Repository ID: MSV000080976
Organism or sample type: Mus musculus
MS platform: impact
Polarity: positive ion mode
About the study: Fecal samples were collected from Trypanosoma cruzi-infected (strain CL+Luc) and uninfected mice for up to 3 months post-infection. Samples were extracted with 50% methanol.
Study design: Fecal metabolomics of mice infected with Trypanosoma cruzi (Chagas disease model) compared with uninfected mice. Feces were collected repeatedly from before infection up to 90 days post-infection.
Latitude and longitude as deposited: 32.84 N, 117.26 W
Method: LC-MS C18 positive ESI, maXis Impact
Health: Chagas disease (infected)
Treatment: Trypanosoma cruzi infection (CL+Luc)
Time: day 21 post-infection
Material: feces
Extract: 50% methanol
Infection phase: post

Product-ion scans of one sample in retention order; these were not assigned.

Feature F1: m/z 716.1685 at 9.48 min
89.066 36
99.085 79
115.080 46
117.096 100
133.091 54
144.083 38
157.127 50
175.138 74
177.116 42
233.180 35

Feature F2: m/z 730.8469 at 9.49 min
99.087 38
117.097 100
133.091 48
175.137 63
233.179 34
447.295 32
727.137 49
727.475 72
727.807 37
728.491 33

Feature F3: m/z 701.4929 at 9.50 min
87.050 31
89.066 30
99.087 47
115.082 32
117.096 80
133.091 52
175.138 44
698.454 100
698.954 57
699.457 45

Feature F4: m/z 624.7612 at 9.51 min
117.097 34
133.092 15
175.138 23
389.254 27
447.295 32
505.337 29
563.378 15
621.421 23
622.030 100
623.034 18

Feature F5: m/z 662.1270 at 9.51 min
87.050 37
115.081 47
117.096 100
175.138 85
313.204 38
447.292 52
563.374 41
639.760 36
659.694 47
659.943 50

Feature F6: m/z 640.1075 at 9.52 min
115.081 39
117.096 100
175.138 49
363.205 37
389.254 96
447.295 95
505.338 75
563.380 60
621.419 58
637.680 54

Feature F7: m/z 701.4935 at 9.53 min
99.087 34
117.096 100
133.092 54
157.128 38
175.138 61
177.118 32
698.127 32
698.455 97
698.956 50
699.456 41

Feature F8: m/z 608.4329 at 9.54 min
117.096 100
175.138 72
233.178 42
389.255 62
391.234 39
447.296 81
449.277 44
505.336 59
563.378 67
565.358 39

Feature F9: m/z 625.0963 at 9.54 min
117.097 33
175.138 23
377.217 17
389.254 33
447.295 37
505.339 22
563.378 23
621.421 15
622.029 100
623.034 21

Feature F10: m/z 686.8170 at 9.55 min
99.085 49
115.080 46
117.097 100
133.092 60
157.128 49
175.138 58
177.119 35
233.178 37
683.449 43
683.788 36

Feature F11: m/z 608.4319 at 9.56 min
117.097 84
157.127 39
175.138 71
389.254 100
391.235 39
447.295 100
449.274 42
505.339 68
563.378 62
565.357 46

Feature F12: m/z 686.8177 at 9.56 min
115.081 58
117.096 100
133.091 51
157.128 44
175.138 72
233.179 40
389.249 41
447.294 44
505.336 54
683.444 66

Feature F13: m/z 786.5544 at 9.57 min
117.096 79
175.138 56
186.129 63
389.254 86
447.296 88
505.338 100
563.378 83
621.419 82
679.464 66
737.503 53

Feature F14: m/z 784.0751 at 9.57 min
117.097 85
175.138 89
389.253 83
447.295 84
505.336 87
563.378 74
621.420 70
780.850 91
781.183 100
781.519 83

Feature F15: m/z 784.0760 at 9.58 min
117.097 100
175.138 81
389.253 74
447.295 88
505.336 92
563.378 72
621.420 73
780.850 74
781.184 94
781.516 67

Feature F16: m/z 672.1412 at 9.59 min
117.097 100
133.091 49
157.128 42
175.136 60
177.118 34
233.179 50
389.253 37
447.291 38
505.333 42
563.380 32

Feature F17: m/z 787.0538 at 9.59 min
117.097 9
175.138 7
389.253 9
447.296 12
505.337 11
563.379 11
621.418 10
679.462 8
737.501 5
787.043 100

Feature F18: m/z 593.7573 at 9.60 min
117.097 75
133.091 33
175.138 44
331.213 33
389.255 100
405.249 36
446.290 39
447.296 76
505.340 71
563.376 42

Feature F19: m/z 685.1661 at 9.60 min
117.097 48
175.137 35
389.256 30
447.296 33
505.332 34
621.420 25
679.463 28
682.779 80
683.115 100
683.447 71

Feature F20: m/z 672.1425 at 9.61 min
117.097 100
133.091 52
157.128 54
175.138 86
233.180 50
389.252 71
447.293 84
505.330 73
563.375 61
621.415 57

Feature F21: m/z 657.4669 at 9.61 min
99.086 36
115.081 36
117.097 100
133.092 58
157.128 41
175.138 73
177.118 33
447.297 49
505.335 41
654.428 37

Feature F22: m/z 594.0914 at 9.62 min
117.097 57
133.092 40
175.140 49
313.202 42
389.256 100
405.252 41
447.296 97
505.338 73
563.380 67
579.374 67

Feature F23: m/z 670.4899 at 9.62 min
117.096 80
175.138 59
233.180 36
389.250 53
447.291 77
505.334 69
563.372 49
668.107 82
668.438 100
668.775 68

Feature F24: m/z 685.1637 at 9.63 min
117.097 39
175.139 30
389.254 24
447.297 30
505.335 24
563.378 20
621.422 23
682.781 87
683.114 100
683.449 80

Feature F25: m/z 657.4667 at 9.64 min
117.097 100
133.092 54
175.139 73
233.179 42
389.254 49
447.293 67
505.338 57
563.378 43
621.422 46
653.410 39

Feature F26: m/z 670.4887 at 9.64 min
117.097 55
175.138 52
389.250 49
447.292 62
505.334 59
563.376 50
621.417 38
668.107 100
668.440 96
668.773 83

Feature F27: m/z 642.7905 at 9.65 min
117.097 100
133.091 47
157.128 42
175.138 69
233.178 38
389.254 45
447.296 47
505.336 48
563.380 40
639.418 62

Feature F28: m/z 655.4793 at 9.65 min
117.097 96
133.092 47
175.137 74
389.253 71
447.295 87
505.337 73
563.376 62
621.418 58
653.425 100
653.763 80

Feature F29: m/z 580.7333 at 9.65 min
117.098 8
175.137 5
389.255 7
419.263 4
424.273 4
447.298 6
505.336 6
535.348 4
563.381 4
580.725 100

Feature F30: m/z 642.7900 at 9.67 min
117.097 100
133.091 43
157.128 50
175.138 64
389.256 68
447.295 83
505.336 68
563.378 56
621.418 47
639.419 51

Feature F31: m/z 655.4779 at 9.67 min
117.096 56
157.127 31
175.138 62
389.254 46
447.296 61
505.338 45
563.377 42
621.420 45
653.427 100
653.766 64

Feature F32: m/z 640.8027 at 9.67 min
117.097 100
133.091 44
157.128 52
175.137 49
389.255 52
447.296 78
505.337 58
563.377 49
621.420 41
639.168 46

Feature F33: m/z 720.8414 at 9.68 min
89.066 43
99.087 62
115.081 49
117.096 100
133.091 58
157.127 43
175.138 72
177.117 41
233.180 43
717.475 46

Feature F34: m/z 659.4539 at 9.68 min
117.096 76
175.138 64
389.254 87
396.244 39
425.266 46
447.296 100
505.338 51
563.379 80
621.420 52
653.411 39

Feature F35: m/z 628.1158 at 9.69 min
117.096 100
133.091 44
157.127 43
175.138 68
233.180 54
389.254 61
447.294 61
505.337 52
563.376 41
621.417 42

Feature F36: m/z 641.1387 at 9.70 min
117.097 100
175.138 70
389.253 78
447.297 91
505.338 74
563.375 59
621.419 55
638.753 72
639.089 70
639.423 64

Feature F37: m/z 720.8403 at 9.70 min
99.086 50
115.081 43
117.097 100
133.091 58
157.127 54
175.138 89
177.119 40
233.179 45
447.293 38
717.470 48

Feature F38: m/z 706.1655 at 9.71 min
89.066 38
99.087 38
115.080 46
117.097 100
133.092 49
157.127 44
175.138 67
177.118 51
233.179 41
703.136 47

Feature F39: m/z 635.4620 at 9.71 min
115.081 49
117.096 100
133.091 45
157.129 46
175.139 72
233.180 41
389.253 76
447.299 58
505.334 54
563.375 46

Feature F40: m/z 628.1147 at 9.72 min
99.086 40
117.097 90
175.138 66
389.254 82
447.296 100
449.275 37
505.337 69
563.379 61
621.417 54
623.400 46

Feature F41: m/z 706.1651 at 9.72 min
89.065 32
99.086 42
115.081 42
117.097 100
133.091 47
157.127 48
175.138 84
233.178 49
702.798 35
703.130 41

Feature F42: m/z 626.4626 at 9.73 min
117.096 100
175.138 78
389.252 81
447.296 98
505.335 77
563.378 71
565.360 47
621.419 63
623.404 49
624.412 79

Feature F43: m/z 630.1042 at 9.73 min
117.096 91
175.138 58
389.254 100
410.263 52
447.296 97
449.275 46
505.337 72
563.379 73
621.418 70
623.398 53

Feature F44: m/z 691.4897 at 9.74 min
99.087 76
117.097 100
133.092 63
157.127 50
175.138 83
233.180 49
651.427 41
688.121 45
688.456 48
688.792 41

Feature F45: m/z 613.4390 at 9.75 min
117.097 88
175.139 45
389.255 63
405.248 37
446.287 35
447.296 100
505.337 58
521.333 36
563.379 59
579.375 40

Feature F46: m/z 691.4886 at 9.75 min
99.087 55
115.081 41
117.097 100
133.091 57
157.129 48
175.137 68
233.180 46
477.305 38
688.122 43
688.457 46

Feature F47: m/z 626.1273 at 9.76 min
117.097 61
175.138 50
389.252 51
447.296 59
505.337 60
563.377 44
621.423 46
623.400 38
624.081 88
624.415 100

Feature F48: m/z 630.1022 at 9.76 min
117.097 84
175.138 77
389.254 87
439.281 53
447.295 100
497.322 50
505.337 90
563.381 73
621.417 69
623.400 51

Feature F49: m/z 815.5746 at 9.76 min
117.097 8
175.138 7
186.128 7
389.254 9
447.295 11
505.337 10
563.378 11
621.419 10
679.461 9
815.563 100

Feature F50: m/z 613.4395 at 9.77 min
117.097 82
175.138 55
347.209 37
389.255 85
405.250 48
447.294 100
463.291 43
505.337 95
563.378 61
579.375 46

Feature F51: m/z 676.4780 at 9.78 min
99.087 53
115.081 47
117.097 100
133.091 52
157.128 48
175.138 85
233.180 46
477.308 41
673.448 60
674.454 48

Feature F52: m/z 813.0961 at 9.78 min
117.096 92
175.139 100
186.130 54
389.253 65
447.296 98
505.337 99
563.380 85
621.420 81
679.461 70
737.505 53

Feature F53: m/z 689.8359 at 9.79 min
117.096 77
175.138 64
389.248 45
447.292 53
505.330 50
563.377 45
621.414 40
687.452 91
687.786 100
688.123 68

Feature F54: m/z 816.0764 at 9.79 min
117.097 8
389.255 10
447.295 11
505.336 10
563.378 10
621.420 11
679.462 8
737.503 8
814.558 7
816.065 100

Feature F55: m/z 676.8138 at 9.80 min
99.086 45
115.081 44
117.097 100
133.092 52
157.127 49
175.138 80
233.179 45
389.254 42
447.294 54
563.378 44

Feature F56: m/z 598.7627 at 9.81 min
117.097 63
175.139 34
389.253 68
419.266 50
424.278 39
447.295 100
477.306 40
505.336 71
563.378 51
593.390 55

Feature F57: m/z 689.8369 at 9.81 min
117.097 78
175.138 48
389.253 38
447.290 62
505.333 49
563.376 51
679.461 38
687.454 99
687.788 100
688.123 80

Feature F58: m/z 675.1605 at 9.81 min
117.097 100
175.139 72
233.179 46
389.252 46
447.294 60
505.336 56
563.379 46
672.778 49
673.111 73
673.449 53

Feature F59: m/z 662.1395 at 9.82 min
115.082 41
117.097 100
133.092 46
157.128 42
175.138 74
233.180 39
419.265 41
447.296 41
505.335 38
659.108 40

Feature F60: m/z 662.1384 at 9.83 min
99.086 37
115.080 44
117.097 100
133.091 41
175.138 79
389.255 44
447.294 51
505.337 38
563.377 41
621.420 39

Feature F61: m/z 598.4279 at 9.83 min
117.097 60
175.138 50
313.205 37
389.255 69
419.264 44
447.295 100
477.303 45
505.337 63
563.377 64
593.388 43

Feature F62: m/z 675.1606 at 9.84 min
117.097 94
175.138 76
389.253 56
447.293 69
505.337 67
563.379 59
621.419 54
672.777 100
673.111 99
673.449 63

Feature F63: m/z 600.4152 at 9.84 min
117.097 5
361.223 3
389.253 8
419.264 4
447.294 7
505.337 7
535.348 4
563.379 5
593.390 4
600.406 100

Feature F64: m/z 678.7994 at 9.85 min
117.097 88
175.139 71
389.253 83
425.267 47
447.296 100
454.290 40
505.336 78
512.329 41
563.379 67
621.419 58

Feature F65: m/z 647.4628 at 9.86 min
99.086 47
115.081 44
117.096 100
175.137 59
389.255 51
447.295 66
505.333 48
621.419 48
623.402 42
644.431 52

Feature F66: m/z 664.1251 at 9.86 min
117.096 62
133.092 50
175.138 64
389.254 73
432.274 45
447.296 100
490.314 54
505.336 73
563.377 57
621.419 57

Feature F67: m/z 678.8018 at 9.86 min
117.096 79
175.138 66
389.252 74
447.295 100
454.287 47
483.310 47
505.336 79
563.377 67
621.419 76
653.410 57

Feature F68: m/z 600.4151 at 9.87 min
175.137 5
361.227 4
371.241 4
389.253 7
447.296 8
477.304 4
505.335 6
563.379 4
593.388 5
600.406 100

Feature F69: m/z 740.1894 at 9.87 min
99.087 56
115.080 44
117.097 100
133.093 64
157.127 49
175.139 86
177.120 41
736.485 48
736.822 51
737.158 43

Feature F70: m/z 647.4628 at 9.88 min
99.086 47
117.096 100
157.127 50
175.138 73
389.253 80
447.294 91
505.336 73
563.378 69
621.419 52
623.399 50

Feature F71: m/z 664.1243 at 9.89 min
117.096 13
175.138 10
389.253 14
403.252 8
432.271 9
447.295 14
505.337 13
563.379 11
621.419 10
664.114 100

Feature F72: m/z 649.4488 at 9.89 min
117.097 84
175.138 73
389.254 91
410.261 54
447.296 100
449.274 50
505.336 85
563.377 67
621.419 67
623.399 50

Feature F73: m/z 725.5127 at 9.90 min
99.086 57
115.081 40
117.097 100
133.092 65
157.127 54
175.138 86
177.117 36
233.178 57
722.140 57
722.483 55

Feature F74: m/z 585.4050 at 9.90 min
117.097 59
375.240 51
389.253 79
402.262 45
433.282 75
447.293 100
491.322 51
505.339 67
549.364 48
563.376 58

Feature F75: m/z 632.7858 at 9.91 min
99.086 39
117.096 100
175.138 52
389.253 59
405.249 36
447.297 78
505.336 60
563.377 45
579.373 34
621.418 43

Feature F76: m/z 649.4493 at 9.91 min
117.096 78
175.138 54
389.253 91
439.282 49
447.296 100
468.302 54
505.336 87
563.379 78
621.419 68
623.400 53

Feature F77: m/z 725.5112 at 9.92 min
99.087 52
115.080 40
117.097 100
133.092 40
157.127 47
175.138 78
233.180 51
721.815 52
722.147 51
722.477 53

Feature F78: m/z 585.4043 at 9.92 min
117.096 3
373.248 3
389.255 8
433.283 4
447.294 9
491.319 3
505.336 6
549.363 3
563.377 3
585.397 100

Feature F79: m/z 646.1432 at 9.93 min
117.097 62
175.137 55
389.255 63
447.296 86
505.337 64
563.378 60
621.417 53
643.427 84
643.761 100
644.097 59

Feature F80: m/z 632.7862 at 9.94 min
117.097 77
175.138 66
389.253 75
405.248 48
447.295 100
463.291 52
505.337 87
521.331 41
563.379 66
621.418 59

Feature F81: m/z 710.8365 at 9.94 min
99.086 34
117.096 100
133.091 50
157.127 41
175.138 62
233.179 36
447.291 34
505.334 38
707.469 48
707.809 34

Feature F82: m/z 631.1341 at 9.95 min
117.096 88
175.138 72
389.254 79
405.249 51
447.296 100
463.290 48
505.337 92
563.376 65
579.375 45
621.420 75

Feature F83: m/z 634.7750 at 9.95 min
117.097 57
175.138 40
388.247 43
389.253 78
447.296 100
463.292 41
475.312 40
505.337 69
563.380 55
621.421 64

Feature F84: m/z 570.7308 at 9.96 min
313.204 30
331.213 40
371.246 30
380.252 32
389.252 81
409.272 34
447.295 100
448.300 32
505.337 93
563.379 68

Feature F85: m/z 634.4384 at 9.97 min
117.097 7
389.255 8
405.248 5
446.287 4
447.295 10
463.290 4
505.338 8
563.379 7
621.421 6
634.429 100

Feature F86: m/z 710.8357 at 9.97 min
117.097 100
157.128 45
175.138 75
389.252 51
447.288 61
505.335 55
563.373 51
621.419 45
679.462 50
707.470 56

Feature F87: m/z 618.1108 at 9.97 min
117.097 82
175.138 62
389.255 76
419.264 58
447.295 100
477.307 53
505.337 77
535.347 49
563.378 64
593.388 56

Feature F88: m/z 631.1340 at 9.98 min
117.097 74
175.138 59
389.254 74
405.251 48
447.296 100
463.289 48
505.336 81
563.377 69
579.375 43
621.420 62

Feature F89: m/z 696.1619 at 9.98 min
99.086 40
115.081 38
117.097 100
175.138 73
233.179 39
389.253 36
447.294 54
505.335 39
563.379 38
692.792 36

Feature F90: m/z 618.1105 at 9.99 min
117.097 73
175.138 65
389.255 80
419.265 60
447.295 100
477.305 57
505.337 88
535.347 45
563.378 68
593.387 59

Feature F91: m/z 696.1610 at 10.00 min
117.096 100
133.091 48
157.127 57
175.138 88
389.254 53
447.293 63
505.336 48
621.419 57
679.462 45
692.794 45

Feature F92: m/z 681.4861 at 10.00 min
99.087 34
115.081 45
117.097 100
133.092 35
175.137 59
233.178 39
447.294 44
505.336 46
678.453 46
679.453 61

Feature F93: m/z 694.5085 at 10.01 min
117.097 84
175.138 70
389.254 40
447.294 58
505.337 54
621.423 44
679.461 43
692.125 73
692.460 100
692.795 67

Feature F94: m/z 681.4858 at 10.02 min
99.086 48
117.097 100
175.138 69
233.180 41
389.255 44
447.297 62
505.339 43
563.377 42
621.418 40
679.457 55

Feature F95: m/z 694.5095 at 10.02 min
117.097 68
175.138 50
389.255 43
447.296 57
505.336 52
563.377 39
621.421 43
692.123 87
692.459 100
692.794 53

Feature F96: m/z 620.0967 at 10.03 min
117.097 8
389.253 11
419.263 7
424.276 7
447.296 15
453.298 6
477.306 7
505.336 11
563.380 9
620.088 100

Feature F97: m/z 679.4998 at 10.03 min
117.097 100
175.138 79
233.179 44
389.254 53
447.296 57
505.338 50
563.378 56
621.420 47
677.445 54
677.784 55

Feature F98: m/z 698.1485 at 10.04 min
117.097 74
175.138 54
389.254 79
447.296 100
454.284 52
505.335 82
563.380 75
621.419 72
653.409 46
679.461 71

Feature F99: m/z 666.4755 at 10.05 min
115.081 49
117.097 100
175.138 72
389.253 43
447.296 52
505.335 52
563.378 45
621.419 41
663.447 80
663.779 47

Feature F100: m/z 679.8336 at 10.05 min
117.097 79
175.138 66
389.255 63
447.296 75
505.337 51
563.377 46
621.420 58
677.450 94
677.784 100
678.117 67
